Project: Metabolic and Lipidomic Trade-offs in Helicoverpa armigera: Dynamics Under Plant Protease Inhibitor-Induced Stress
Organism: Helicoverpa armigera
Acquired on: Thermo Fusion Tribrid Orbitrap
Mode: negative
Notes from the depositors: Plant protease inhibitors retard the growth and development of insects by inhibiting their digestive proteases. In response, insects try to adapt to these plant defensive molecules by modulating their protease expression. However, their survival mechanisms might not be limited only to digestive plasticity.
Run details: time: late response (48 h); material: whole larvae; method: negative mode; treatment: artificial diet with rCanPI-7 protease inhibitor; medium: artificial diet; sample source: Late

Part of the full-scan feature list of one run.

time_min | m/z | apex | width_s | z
7.94 | 704.3707 | 1.3e4 | 18 | -
7.97 | 833.2741 | 9.9e4 | 39 | -
7.97 | 589.3900 | 7.0e4 | 16 | 1
7.97 | 901.2615 | 6.9e4 | 37 | 1
7.97 | 579.3610 | 3.8e4 | 16 | 1
7.97 | 719.5114 | 3.7e4 | 18 | 1
7.97 | 826.4677 | 3.6e4 | 21 | 1
7.97 | 494.3596 | 3.2e4 | 23 | -
7.97 | 823.2452 | 2.9e4 | 37 | -
7.97 | 1045.5875 | 2.6e4 | 11 | 1
7.97 | 1059.5075 | 2.3e4 | 12 | 1
7.97 | 836.5672 | 2.0e4 | 14 | 1
7.97 | 908.5279 | 1.8e4 | 25 | 1
7.97 | 593.4700 | 1.3e4 | 11 | -
7.97 | 976.5150 | 1.3e4 | 25 | -
7.97 | 505.3455 | 1.2e4 | 23 | -
7.97 | 671.2969 | 1.1e4 | 12 | -
7.97 | 569.4791 | 1.0e4 | 12 | -
7.97 | 543.3837 | 1.0e4 | 9 | -
8.00 | 969.2487 | 3.7e4 | 41 | 3
8.00 | 1037.2360 | 2.8e4 | 41 | 1
8.00 | 978.5317 | 1.9e4 | 23 | 1
8.00 | 915.5640 | 1.7e4 | 9 | 1
8.00 | 970.2521 | 1.7e4 | 41 | -
8.00 | 606.3798 | 1.7e4 | 14 | -
8.00 | 767.2936 | 1.4e4 | 25 | -
8.00 | 822.4915 | 1.0e4 | 23 | -
8.03 | 754.5042 | 7.2e4 | 23 | 1
8.03 | 578.3137 | 6.3e4 | 39 | -
8.03 | 703.3676 | 3.2e4 | 14 | -
8.03 | 615.4057 | 2.9e4 | 14 | 1
8.03 | 1105.2234 | 1.8e4 | 39 | 1
8.03 | 605.3769 | 1.7e4 | 16 | -
8.06 | 595.4960 | 3.1e4 | 14 | 1
8.06 | 631.4701 | 2.4e4 | 21 | 1
8.06 | 907.4907 | 2.2e4 | 44 | -
8.06 | 979.5793 | 1.9e4 | 12 | 1
8.06 | 993.5955 | 1.6e4 | 18 | -
8.06 | 975.4773 | 1.3e4 | 46 | -
8.06 | 729.3834 | 1.2e4 | 14 | -
8.09 | 771.5162 | 5.1e4 | 46 | -
8.09 | 839.5029 | 3.0e4 | 46 | 1
8.09 | 563.3407 | 2.0e4 | 18 | 1
8.09 | 511.2585 | 1.9e4 | 11 | -
8.09 | 959.2203 | 1.4e4 | 37 | -
8.09 | 728.4881 | 1.3e4 | 21 | -
8.09 | 947.5892 | 1.2e4 | 9 | -
8.09 | 1043.4641 | 1.1e4 | 48 | 1
8.09 | 631.3279 | 1.0e4 | 7 | -
8.15 | 575.4593 | 3.7e4 | 34 | -
8.15 | 1027.2073 | 1.4e4 | 44 | -
8.15 | 542.2350 | 1.2e4 | 9 | -
8.15 | 987.5497 | 1.2e4 | 20 | -
8.15 | 981.5937 | 1.1e4 | 13 | -
8.18 | 651.4966 | 1.1e4 | 13 | -
8.21 | 985.6054 | 4.3e4 | 14 | 1
8.21 | 565.4480 | 3.6e4 | 88 | 1
8.21 | 760.5202 | 1.5e4 | 32 | -
8.21 | 587.4325 | 1.4e4 | 55 | -
8.21 | 691.5277 | 1.0e4 | 23 | -
8.24 | 355.2856 | 1.4e4 | 20 | -
8.24 | 383.3533 | 1.3e4 | 11 | -
8.24 | 689.4883 | 1.1e4 | 16 | -
8.24 | 736.4931 | 1.1e4 | 20 | -
8.24 | 799.3975 | 1.1e4 | 30 | -
8.27 | 659.4513 | 5.8e4 | 27 | -
8.27 | 595.4349 | 4.3e4 | 29 | 1
8.27 | 727.4386 | 3.1e4 | 25 | -
8.27 | 650.8690 | 2.8e4 | 32 | -
8.27 | 683.5009 | 2.2e4 | 14 | -
8.27 | 663.4228 | 2.2e4 | 32 | 1
8.27 | 1003.4479 | 2.1e4 | 62 | -
8.27 | 850.8194 | 1.4e4 | 12 | -
8.27 | 519.4063 | 1.4e4 | 25 | -
8.27 | 863.4135 | 1.4e4 | 29 | -
8.27 | 572.8527 | 1.3e4 | 99 | -
8.27 | 436.8772 | 1.3e4 | 43 | -
8.27 | 786.8439 | 1.1e4 | 27 | -
8.27 | 704.8159 | 1.1e4 | 21 | -
8.30 | 1033.6266 | 8.5e4 | 11 | 1
8.30 | 987.6207 | 7.4e4 | 11 | 1
8.30 | 1023.5980 | 3.1e4 | 9 | 1
8.30 | 745.4996 | 1.9e4 | 12 | -
8.30 | 718.8564 | 1.8e4 | 25 | -
8.30 | 860.8483 | 1.4e4 | 27 | -
8.30 | 1050.6169 | 1.1e4 | 12 | -
8.30 | 813.4870 | 1.0e4 | 16 | -
8.30 | 507.8762 | 1.0e4 | 94 | -
8.33 | 514.8936 | 5.0e4 | 103 | -
8.33 | 653.3916 | 4.9e4 | 16 | 1
8.33 | 1095.6417 | 4.8e4 | 12 | 1
8.33 | 792.8608 | 3.1e4 | 20 | -
8.33 | 593.4688 | 2.4e4 | 7 | -
8.33 | 896.5779 | 1.6e4 | 16 | -
8.33 | 709.4901 | 1.6e4 | 21 | -
8.33 | 731.4102 | 1.5e4 | 27 | -
8.33 | 619.4221 | 1.4e4 | 12 | -
8.33 | 296.8904 | 1.3e4 | 101 | -
8.36 | 713.5217 | 1.0e5 | 14 | 1
8.36 | 795.4264 | 2.1e4 | 29 | -
